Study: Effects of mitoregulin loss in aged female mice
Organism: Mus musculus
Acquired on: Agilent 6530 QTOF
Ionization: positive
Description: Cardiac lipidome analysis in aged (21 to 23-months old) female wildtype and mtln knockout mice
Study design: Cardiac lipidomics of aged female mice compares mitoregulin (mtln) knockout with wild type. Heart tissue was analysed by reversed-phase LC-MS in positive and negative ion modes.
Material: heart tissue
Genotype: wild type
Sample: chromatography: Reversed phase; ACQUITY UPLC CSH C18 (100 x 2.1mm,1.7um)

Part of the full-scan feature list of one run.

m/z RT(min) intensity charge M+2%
613.271 0.70 2.1e3 - -
521.334 0.73 2.2e4 1 35
804.512 0.73 3.5e3 1 -
271.527 0.74 7.7e3 3 -
258.109 0.74 7.1e3 - -
413.259 0.74 6.0e3 - -
199.157 0.74 3.4e3 2 -
215.150 0.74 2.7e3 - -
193.640 0.74 2.2e3 - -
477.307 0.74 1.9e3 - -
760.484 0.74 1.6e3 - -
293.191 0.75 1.6e4 2 -
249.155 0.75 9.4e3 - -
337.219 0.75 9.3e3 2 -
340.746 0.75 6.6e3 2 -
228.178 0.75 4.3e3 2 -
345.238 0.75 3.6e3 - -
455.346 0.75 3.6e3 1 -
287.213 0.75 3.4e3 2 -
290.191 0.75 2.9e3 3 -
207.134 0.75 2.8e3 - -
357.215 0.75 2.6e3 - -
558.406 0.75 2.1e3 - -
286.718 0.75 1.9e3 - -
573.409 0.75 1.7e3 - -
126.021 0.76 2.6e4 1 6
724.511 0.76 2.2e4 1 12
114.066 0.76 1.6e4 1 13
242.176 0.76 1.2e4 3 -
812.563 0.76 1.2e4 1 18
390.248 0.76 9.7e3 1 -
218.138 0.76 9.0e3 1 -
257.520 0.76 7.2e3 3 -
387.228 0.76 6.0e3 2 -
305.200 0.76 5.5e3 3 -
241.154 0.76 5.0e3 - -
428.800 0.76 3.9e3 2 -
147.076 0.76 3.9e3 - -
345.236 0.76 3.6e3 - -
176.128 0.76 3.6e3 - -
150.111 0.76 3.2e3 - -
248.150 0.76 3.0e3 - -
262.166 0.76 2.7e3 - -
137.051 0.76 2.6e3 - -
130.049 0.76 2.3e3 - -
319.542 0.76 2.2e3 3 -
120.099 0.76 2.2e3 - -
250.692 0.76 2.1e3 - -
616.431 0.76 2.0e3 - -
334.763 0.76 2.0e3 - -
158.153 0.77 2.4e4 1 -
154.058 0.77 2.3e4 1 -
585.374 0.77 2.3e4 1 9
206.174 0.77 1.2e4 - -
232.154 0.77 1.1e4 - -
136.050 0.77 1.1e4 - -
285.128 0.77 8.3e3 - -
673.427 0.77 8.2e3 1 17
146.117 0.77 6.8e3 - -
490.265 0.77 6.1e3 - -
184.093 0.77 5.5e3 - -
369.767 0.77 4.3e3 2 -
144.101 0.77 4.1e3 - -
102.092 0.77 3.6e3 - -
140.068 0.77 3.1e3 - -
207.174 0.77 1.8e3 - -
507.330 0.77 1.8e3 - -
491.275 0.77 1.7e3 - -
478.807 0.79 1.2e4 2 -
193.139 0.79 1.0e4 - -
200.068 0.79 8.9e3 - -
156.042 0.79 8.2e3 - -
499.372 0.79 6.8e3 1 -
306.214 0.79 5.8e3 1 -
773.443 0.79 5.0e3 1 -
667.357 0.79 4.8e3 - -
256.199 0.79 4.8e3 - -
277.104 0.79 4.1e3 - -
267.114 0.79 3.8e3 - -
523.319 0.79 3.4e3 - -
171.125 0.79 3.1e3 - -
384.178 0.79 2.8e3 - -
296.066 0.79 2.5e3 - -
166.086 0.79 2.3e3 - -
251.140 0.79 1.8e3 - -
446.237 0.79 1.8e3 - -
304.865 0.80 9.0e3 - -
152.022 0.80 6.7e3 - -
511.407 0.80 6.6e3 1 -
391.780 0.80 5.5e3 - -
806.493 0.80 3.9e3 1 -
309.537 0.80 3.7e3 3 -
357.104 0.80 3.3e3 - -
414.270 0.80 3.1e3 - -
274.199 0.80 3.1e3 - -
408.290 0.80 2.5e3 - -
178.132 0.80 2.4e3 - -
395.059 0.80 1.9e3 - -
106.086 0.81 1.1e4 - -
528.817 0.81 7.1e3 1 -
